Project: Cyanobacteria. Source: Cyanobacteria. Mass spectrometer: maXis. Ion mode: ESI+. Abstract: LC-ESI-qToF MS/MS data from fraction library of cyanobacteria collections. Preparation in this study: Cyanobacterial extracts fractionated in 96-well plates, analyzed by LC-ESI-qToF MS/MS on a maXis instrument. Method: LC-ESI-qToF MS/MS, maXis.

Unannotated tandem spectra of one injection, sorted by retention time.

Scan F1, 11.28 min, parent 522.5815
mz,intensity
270.444,100
520.797,36

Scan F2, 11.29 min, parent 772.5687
mz,intensity
111.095,36
122.157,45
149.160,33
159.043,58
227.060,100
236.270,34
341.199,40
345.378,33
356.246,35
431.122,91
469.486,42
498.429,33
499.143,39
522.543,32
590.728,33
635.192,39
636.173,35
673.746,37
701.721,34
701.958,34
707.823,33
711.924,36
764.745,33
768.893,39
769.769,37
769.843,35
770.016,33
770.926,70

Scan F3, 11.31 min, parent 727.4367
mz,intensity
150.199,41
176.156,28
205.010,32
251.306,39
278.337,33
303.347,52
311.339,37
320.389,41
337.347,35
341.396,29
352.971,29
414.503,33
427.495,37
505.178,35
527.833,34
583.708,34
591.781,54
611.350,35
641.772,29
657.701,61
685.759,100
686.769,37
699.801,35
706.833,32
723.803,47
724.858,57
725.745,43
725.910,35

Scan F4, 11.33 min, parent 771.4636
mz,intensity
130.048,22
159.043,22
165.169,21
227.063,100
227.091,23
305.310,22
345.382,47
363.111,31
388.445,21
431.124,38
432.118,25
452.742,20
500.140,20
503.141,24
567.172,27
600.673,19
635.182,41
636.180,21
637.112,20
642.793,20
703.201,19
704.576,20
746.992,22
768.946,22
768.956,19
768.976,36
769.832,19
769.952,25

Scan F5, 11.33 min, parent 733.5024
mz,intensity
159.041,25
165.206,22
175.162,24
227.064,100
236.264,24
237.270,22
237.297,22
244.253,25
267.232,24
283.348,24
360.446,34
363.109,38
375.429,26
395.159,24
431.119,57
563.661,22
629.758,37
665.766,24
699.341,33
706.771,25
718.403,30
729.825,45
729.913,22
730.925,26
730.942,34
731.769,57
731.841,34
731.986,24

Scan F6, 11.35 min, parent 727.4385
mz,intensity
131.150,45
159.039,48
163.153,68
173.215,55
188.139,48
207.199,44
227.057,81
227.253,44
244.054,46
250.039,46
281.114,41
305.317,42
321.016,49
337.095,46
393.359,85
425.466,43
478.524,41
503.572,42
522.860,76
591.792,56
592.778,45
599.770,54
657.697,43
663.640,46
663.760,50
686.772,86
724.940,45
725.849,100

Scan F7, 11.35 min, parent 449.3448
mz,intensity
149.098,26
179.189,31
199.206,23
227.060,100
244.053,23
247.219,34
256.276,26
301.136,28
311.294,23
339.398,27
380.292,26
385.338,32
407.392,23
446.536,26
447.448,21
447.499,28

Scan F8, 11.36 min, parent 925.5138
mz,intensity
205.223,41
227.058,84
243.050,41
266.090,84
272.125,44
329.886,54
499.050,46
503.710,42
505.509,44
522.854,71
537.491,56
591.550,55
592.549,54
593.554,64
595.479,46
605.899,49
679.629,60
788.249,42
866.929,49
867.945,70
907.962,77
921.010,42
922.016,60
922.107,59
922.447,100
923.016,63
923.965,52
924.009,48

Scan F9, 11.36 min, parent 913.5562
mz,intensity
136.180,33
159.039,26
227.059,32
233.090,27
266.082,33
301.371,27
431.116,27
515.488,47
522.846,65
523.852,53
531.486,35
539.490,29
557.499,25
575.532,26
591.548,100
641.611,32
659.602,25
675.651,29
677.627,32
832.955,45
875.994,25
901.978,49
909.989,51
910.090,38
910.140,51
910.993,84
911.153,36
911.987,35

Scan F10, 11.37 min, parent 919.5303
mz,intensity
227.058,10
476.485,8
477.494,13
478.502,8
492.485,8
503.488,13
505.503,7
519.478,7
520.488,8
531.493,27
532.500,7
559.508,9
560.516,8
589.557,8
591.547,100
592.545,30
593.548,12
659.606,19
660.604,15
675.642,7
677.623,31
678.629,16
816.951,7
832.950,17
833.946,10
888.975,8
901.983,17
918.016,18

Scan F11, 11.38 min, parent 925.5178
mz,intensity
201.056,20
227.061,34
243.215,18
266.097,20
334.104,26
383.252,20
478.511,24
504.677,20
505.610,20
517.715,21
522.856,44
523.850,21
529.692,25
559.499,19
592.789,20
593.552,46
594.555,27
614.540,18
679.620,26
775.900,23
893.953,43
921.010,30
922.006,100
922.215,22
922.438,24
923.021,26
923.218,23
923.979,32

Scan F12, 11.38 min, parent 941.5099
mz,intensity
227.061,28
271.206,10
402.413,10
461.414,10
479.679,11
522.849,100
522.925,10
523.849,55
527.503,11
528.693,10
549.426,10
554.495,13
567.508,15
611.088,10
613.545,19
618.512,12
639.570,16
643.755,10
659.544,12
676.605,10
699.611,30
700.634,26
715.688,10
841.806,11
923.970,12
938.025,14
939.012,13
939.242,11

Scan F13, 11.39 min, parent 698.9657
mz,intensity
159.038,25
171.195,11
173.083,11
227.059,100
239.205,17
252.013,13
287.261,13
331.015,16
357.357,17
363.099,12
377.382,11
427.453,11
431.123,42
433.504,12
441.402,12
499.143,22
521.859,13
525.480,13
564.127,15
567.162,31
568.177,11
635.710,16
641.888,14
656.862,14
665.241,13
669.524,15
696.799,15
696.842,15

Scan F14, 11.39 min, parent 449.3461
mz,intensity
148.185,33
159.044,42
173.159,38
187.122,40
227.056,52
228.063,38
233.930,33
244.066,32
249.231,31
258.194,51
292.760,59
312.072,47
314.127,45
320.350,37
400.431,42
405.470,41
428.454,32
430.401,29
433.326,33
446.421,39
446.696,40
447.003,35
447.314,32
447.436,59
447.501,100

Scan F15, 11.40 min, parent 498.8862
mz,intensity
132.885,9
159.041,19
189.107,12
217.211,12
227.060,100
253.000,10
266.084,10
267.091,9
295.079,20
318.233,9
319.285,9
329.290,10
357.323,9
363.103,15
366.064,11
371.404,10
434.404,10
454.432,8
455.529,26
456.527,15
459.163,13
462.518,12
464.468,11
467.046,12
480.682,8
496.483,9
496.562,9
497.090,14

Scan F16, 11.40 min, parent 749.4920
mz,intensity
161.140,24
195.152,23
201.064,28
217.226,26
227.061,38
295.084,28
321.013,25
377.448,22
405.161,22
410.467,24
412.442,30
424.450,23
450.097,25
469.514,25
493.537,20
494.524,20
495.498,20
516.138,22
616.786,26
683.770,26
688.890,21
704.918,22
745.802,22
746.838,26
746.903,20
747.075,31
747.213,100
747.842,33

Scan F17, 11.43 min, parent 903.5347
mz,intensity
227.059,76
363.100,27
380.382,20
441.502,25
459.437,22
459.505,30
460.442,34
492.481,50
519.488,26
520.494,57
522.499,21
522.845,33
538.519,23
565.521,29
566.519,20
575.538,58
591.548,31
606.567,48
622.568,38
623.591,37
624.547,24
625.563,28
635.590,54
826.934,51
885.978,87
886.982,73
900.116,22
902.020,100

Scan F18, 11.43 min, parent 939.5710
mz,intensity
171.156,10
205.190,9
363.106,16
431.126,12
504.497,12
522.847,100
522.902,9
523.855,30
542.498,12
553.494,11
565.523,12
567.157,10
597.603,9
609.547,12
613.537,9
631.551,10
656.620,9
659.600,8
659.679,20
660.681,13
661.677,9
683.687,26
699.612,42
700.618,16
801.891,13
924.962,12
936.047,14
936.170,9

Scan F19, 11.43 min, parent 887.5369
mz,intensity
227.059,12
227.090,10
253.228,9
327.328,9
353.413,10
363.092,15
441.511,11
466.530,11
469.559,10
522.856,16
549.514,14
550.509,11
575.540,15
576.552,12
587.779,10
609.571,12
610.572,12
646.739,9
750.885,9
795.989,11
815.910,11
826.915,12
827.959,13
828.940,10
857.939,13
884.125,12
885.133,9
885.976,100

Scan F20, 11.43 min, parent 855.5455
mz,intensity
258.220,41
266.094,42
280.180,35
290.353,34
305.331,34
315.367,39
334.366,35
373.390,41
413.389,34
413.465,34
431.112,36
441.514,56
535.549,34
539.578,36
548.535,35
613.625,35
717.843,33
720.192,59
720.259,38
743.803,63
789.800,39
789.896,100
835.005,51
839.925,34
852.029,52
852.095,58
853.083,44
853.959,43

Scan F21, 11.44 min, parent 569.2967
mz,intensity
127.136,17
158.017,17
159.041,37
165.091,17
168.164,18
227.018,17
227.060,100
228.066,17
247.208,17
259.254,21
295.078,34
296.076,20
315.346,16
353.080,17
363.103,54
363.194,17
365.406,17
380.109,18
431.120,38
433.143,22
469.454,24
498.449,17
498.511,17
504.543,20
505.536,17
566.623,23
566.894,23
567.717,17

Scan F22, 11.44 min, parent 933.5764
mz,intensity
159.037,42
179.218,27
322.008,27
363.107,27
400.989,29
431.122,36
469.544,43
522.852,56
535.511,30
553.513,28
575.775,39
576.831,29
577.537,34
595.579,54
596.582,37
635.484,30
637.799,28
654.624,56
655.624,100
656.634,87
659.673,48
661.614,30
662.618,35
693.617,36
799.906,28
930.139,64
931.055,37
931.230,35

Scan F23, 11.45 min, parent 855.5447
mz,intensity
202.152,17
211.189,17
213.155,19
256.266,17
285.240,17
363.094,26
377.424,20
429.482,19
431.133,27
441.521,25
489.558,24
496.602,20
551.624,30
552.625,35
569.164,19
573.804,17
574.758,17
625.288,19
631.626,44
686.687,17
733.919,20
743.803,100
744.809,41
789.886,43
791.892,17
852.943,22
853.223,23
853.964,40

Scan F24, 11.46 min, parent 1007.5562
mz,intensity
128.101,5
181.206,9
203.258,6
267.169,4
363.104,11
364.105,6
437.529,5
455.498,8
499.142,4
559.467,7
613.694,5
635.534,6
637.548,6
659.682,8
680.779,6
683.673,7
699.621,9
724.697,5
813.749,5
842.014,5
939.734,5
940.054,100
940.191,6
941.066,64
942.053,29
963.033,8
965.016,5
1005.130,6

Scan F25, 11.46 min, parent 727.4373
mz,intensity
172.202,30
185.977,28
206.223,29
227.060,42
239.214,22
244.063,21
265.234,25
303.354,22
307.334,23
319.374,21
373.445,22
389.033,23
439.075,21
449.363,22
457.050,23
558.571,24
601.594,24
641.801,25
644.796,23
657.691,23
671.798,22
681.818,24
685.770,100
698.802,23
723.845,34
724.866,58
725.852,38
725.898,23

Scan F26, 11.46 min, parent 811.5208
mz,intensity
159.039,51
197.216,28
227.063,38
275.300,35
309.382,29
355.091,28
381.352,26
402.129,48
409.363,33
446.506,32
507.576,43
508.575,34
514.243,34
522.874,27
523.520,29
523.866,28
535.544,27
587.578,100
606.190,27
677.191,27
699.757,69
700.792,28
729.934,27
739.885,31
749.868,44
807.935,31
809.912,34
809.990,47

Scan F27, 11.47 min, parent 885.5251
mz,intensity
163.153,49
227.060,91
441.507,55
452.735,100
453.548,62
453.746,69
455.530,53
522.841,93
523.850,52
549.496,51
576.545,58
591.543,52
593.557,55
609.559,77
610.565,61
611.592,61
749.882,58
750.885,70
815.903,77
816.928,66
819.954,52
827.924,56
882.029,81
882.093,51
883.015,70
883.058,60
883.264,51
883.936,96

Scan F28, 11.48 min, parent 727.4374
mz,intensity
119.149,53
135.065,47
161.135,45
166.172,59
180.160,56
184.983,50
193.216,49
218.177,51
302.322,45
312.348,46
313.355,45
363.365,57
385.419,54
415.386,46
496.532,45
523.847,47
591.820,49
630.636,47
641.792,87
642.789,63
654.846,61
657.665,57
685.761,65
686.771,48
698.819,71
723.838,100
724.850,73
725.854,60

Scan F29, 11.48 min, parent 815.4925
mz,intensity
97.078,21
163.155,16
227.060,22
227.244,18
254.272,20
268.241,20
271.109,21
361.398,18
385.293,16
507.573,68
516.579,16
522.847,18
530.631,19
535.541,33
557.692,25
587.571,21
588.579,33
603.717,22
699.762,31
749.881,76
750.885,50
779.913,22
811.940,100
812.024,25
812.934,92
813.053,22
813.874,18
813.943,43

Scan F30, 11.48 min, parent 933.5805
mz,intensity
107.143,17
119.143,16
159.044,29
176.830,17
227.061,17
379.349,17
440.462,17
503.372,22
522.847,23
523.862,22
524.852,21
575.763,23
576.798,21
577.525,21
595.578,46
623.579,25
654.622,30
655.626,100
656.629,49
657.630,19
659.568,17
659.681,30
683.690,30
800.930,18
866.973,26
867.997,19
887.987,20
931.121,17

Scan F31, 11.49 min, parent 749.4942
mz,intensity
122.153,21
129.069,19
137.178,17
179.079,18
185.221,25
229.259,17
233.288,18
237.223,18
257.197,19
259.267,21
267.267,21
355.425,18
412.450,18
429.456,19
449.422,17
453.449,17
479.348,18
509.613,18
614.869,18
623.706,17
687.042,17
708.978,19
729.881,18
745.826,19
747.209,100
747.863,23
747.904,20
747.940,38

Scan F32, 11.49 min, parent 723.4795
mz,intensity
119.145,28
159.188,26
259.248,25
295.289,25
374.460,28
393.423,29
409.460,26
413.432,25
417.182,30
452.851,31
469.508,53
495.534,33
562.719,25
583.751,26
586.597,28
586.762,100
590.968,27
657.674,38
685.301,34
685.756,27
686.769,29
720.165,65
721.165,32
721.226,27
721.764,27
721.831,38
721.868,71
721.937,26

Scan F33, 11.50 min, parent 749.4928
mz,intensity
122.156,24
135.180,23
147.116,20
157.200,20
159.041,23
227.065,22
233.093,21
233.233,23
243.110,23
270.319,20
315.388,19
336.361,22
337.311,26
383.404,19
393.400,21
420.449,22
431.129,20
475.182,23
495.529,42
594.793,20
609.702,24
728.065,20
741.316,25
746.797,31
747.017,32
747.198,100
747.854,35
747.929,43

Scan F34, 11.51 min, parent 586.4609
mz,intensity
122.153,47
135.074,45
159.040,40
227.068,100
244.066,78
295.071,45
328.384,47
329.355,45
363.104,42
375.370,47
380.097,75
383.353,47
385.344,53
399.424,42
401.384,46
432.134,58
525.536,51
525.691,41
540.759,62
553.891,58
554.645,56
567.717,44
583.203,44
583.506,44
583.896,41
584.626,65
584.641,51
584.765,91

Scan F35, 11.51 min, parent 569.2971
mz,intensity
159.042,73
177.201,25
227.061,99
228.091,27
229.064,31
244.300,30
289.289,30
302.125,27
305.306,25
315.349,34
363.101,100
364.110,35
376.787,29
414.077,26
431.119,37
434.126,25
440.667,29
468.553,26
504.029,34
510.809,48
511.804,42
529.733,37
531.609,26
547.776,27
550.889,31
554.768,25
565.263,25
567.561,33

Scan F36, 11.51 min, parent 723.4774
mz,intensity
151.186,19
159.036,21
173.217,18
275.267,20
295.252,22
297.324,21
304.295,17
321.017,18
322.337,17
376.069,22
381.112,16
394.720,17
443.471,22
448.111,28
462.497,17
463.555,18
517.191,17
586.765,100
587.753,22
639.591,17
653.831,20
655.806,18
657.812,17
658.849,24
685.767,26
686.752,20
720.169,35
721.866,28

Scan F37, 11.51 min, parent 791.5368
mz,intensity
114.117,20
161.047,21
166.211,20
217.208,22
227.061,100
233.024,20
243.259,19
247.255,20
285.237,19
315.381,21
364.337,21
380.091,19
456.378,23
522.853,36
523.855,25
524.868,29
687.826,19
723.847,23
727.841,21
729.908,19
763.006,21
773.987,19
787.420,20
787.975,22
788.928,31
789.273,23
789.831,23
789.901,57

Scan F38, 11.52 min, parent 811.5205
mz,intensity
205.168,10
227.061,11
269.191,12
363.120,8
431.130,9
445.508,12
446.507,13
507.572,81
508.577,31
513.552,8
522.857,9
535.543,9
569.573,8
587.579,65
588.579,33
678.766,9
699.757,100
700.761,38
701.763,10
743.864,44
744.862,34
747.910,10
765.858,11
766.872,9
808.027,9
808.984,13
809.565,9
809.966,10

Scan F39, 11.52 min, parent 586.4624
mz,intensity
108.019,42
122.158,44
123.163,48
135.067,47
136.057,40
157.160,43
159.037,48
227.061,41
245.203,49
314.082,39
329.402,100
331.341,52
343.403,45
389.367,44
441.503,46
464.357,51
489.671,42
517.471,60
517.585,63
551.598,45
552.571,48
555.166,57
568.752,42
583.682,54
583.756,52
584.581,40
584.641,55
584.749,47

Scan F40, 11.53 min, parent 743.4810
mz,intensity
130.048,29
170.189,26
175.161,29
175.190,26
227.068,35
233.017,28
263.247,26
271.210,31
285.241,35
296.306,28
301.316,29
315.349,34
326.342,29
362.838,26
376.424,37
432.431,34
441.490,26
463.485,63
467.442,27
489.530,31
491.528,100
492.531,44
609.201,32
615.758,32
680.868,48
741.843,73
741.866,63
741.926,43

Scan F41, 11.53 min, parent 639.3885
mz,intensity
159.037,46
173.165,42
173.222,38
174.196,39
181.166,47
189.140,43
227.064,39
229.066,39
243.249,39
271.220,40
271.285,42
301.313,38
353.414,46
355.372,79
375.401,46
405.194,50
433.181,78
511.624,44
545.142,48
553.564,50
569.589,67
578.837,55
593.842,41
622.648,42
624.766,41
637.663,64
637.684,100
637.762,79

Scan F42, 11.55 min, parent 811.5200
mz,intensity
97.076,10
127.098,10
135.178,10
187.147,13
227.064,17
253.115,9
295.323,10
399.412,9
402.122,11
445.508,28
446.509,14
489.556,12
507.577,59
508.575,28
513.602,10
535.547,53
536.553,13
563.593,31
569.556,18
587.580,96
588.589,25
699.758,100
700.767,34
743.870,41
744.874,10
747.901,19
749.886,36
809.925,10

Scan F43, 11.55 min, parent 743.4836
mz,intensity
121.159,33
198.072,60
219.240,36
227.925,35
229.177,43
244.063,35
248.289,33
266.098,32
291.308,37
299.308,35
383.416,32
391.259,33
430.286,33
463.488,38
470.145,36
481.495,34
491.535,74
492.542,49
522.840,33
547.754,32
561.516,39
606.212,37
636.770,32
672.872,32
730.016,33
739.864,43
741.839,100
741.957,40

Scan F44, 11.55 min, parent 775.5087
mz,intensity
96.100,25
123.161,24
136.180,22
147.189,32
159.045,18
177.180,19
217.198,20
227.066,28
236.262,18
241.229,21
332.353,20
345.408,19
440.374,22
502.605,18
516.492,21
573.223,23
576.760,19
698.996,18
703.223,19
707.823,24
716.956,18
771.865,60
772.852,100
773.036,18
773.129,24
773.231,42
773.849,48
773.920,38

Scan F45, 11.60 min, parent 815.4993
mz,intensity
126.115,26
175.032,25
201.047,29
217.214,42
227.058,40
227.157,25
291.333,24
339.383,25
367.410,25
387.355,25
474.537,25
489.487,27
508.590,35
509.510,24
522.854,29
534.560,24
535.545,100
536.560,29
587.583,35
588.583,49
699.765,58
700.764,27
749.877,93
750.877,68
811.930,69
812.947,34
813.909,35
813.952,56

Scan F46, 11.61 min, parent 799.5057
mz,intensity
122.157,26
149.135,24
159.143,23
177.079,24
211.259,24
223.211,26
249.307,24
260.276,23
295.092,24
301.040,23
364.440,28
369.374,28
371.405,26
389.116,24
394.419,26
405.470,28
417.475,27
431.124,36
497.549,67
498.553,47
499.139,27
535.481,28
543.555,100
544.566,52
545.569,32
661.642,26
797.941,57
797.991,34

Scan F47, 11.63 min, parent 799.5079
mz,intensity
101.073,28
115.101,29
138.103,25
159.040,29
169.128,26
188.118,24
227.061,41
243.205,35
244.213,27
347.421,25
359.443,26
497.549,92
498.681,29
499.147,32
522.846,35
533.154,24
543.552,100
544.557,65
619.023,25
642.772,39
644.160,25
645.879,31
728.819,25
736.922,27
778.987,34
795.885,30
796.019,24
797.972,32

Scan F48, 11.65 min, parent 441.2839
mz,intensity
141.161,33
159.045,34
242.285,34
247.255,29
259.206,31
269.090,36
272.188,29
275.264,40
303.116,33
308.274,26
341.370,32
343.392,28
371.346,26
372.353,28
373.144,31
385.926,27
397.342,28
399.472,30
406.413,32
413.179,29
437.434,31
438.454,90
438.713,100
439.356,26
439.448,64
439.488,26
439.538,27
439.717,48

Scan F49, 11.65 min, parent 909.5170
mz,intensity
227.062,7
431.125,7
460.447,12
461.451,10
462.452,13
493.492,18
494.496,11
506.473,13
507.464,7
519.491,9
520.496,18
521.502,21
522.505,28
522.846,7
548.536,7
549.541,13
550.554,6
555.505,16
575.529,8
607.576,16
608.584,28
636.599,7
887.982,7
888.994,14
905.000,22
906.006,100
907.007,45
907.975,56

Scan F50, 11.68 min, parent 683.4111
mz,intensity
136.180,72
149.171,57
210.060,56
217.276,57
227.057,89
271.213,56
355.253,58
357.331,57
363.120,59
377.359,63
399.410,62
402.426,56
439.427,63
441.294,65
463.543,56
478.159,58
574.750,58
597.610,61
607.203,58
607.699,71
613.637,67
614.632,62
637.901,62
647.940,57
648.696,58
663.778,86
681.711,100
681.759,68

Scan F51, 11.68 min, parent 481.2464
mz,intensity
121.122,29
141.154,23
149.096,22
159.043,20
199.195,24
285.207,23
326.328,29
348.335,29
365.064,23
411.433,20
413.461,22
419.495,19
425.382,19
441.509,100
442.527,49
443.507,27
475.482,26
477.868,20
478.455,43
478.730,25
478.767,23
479.486,16
479.579,18
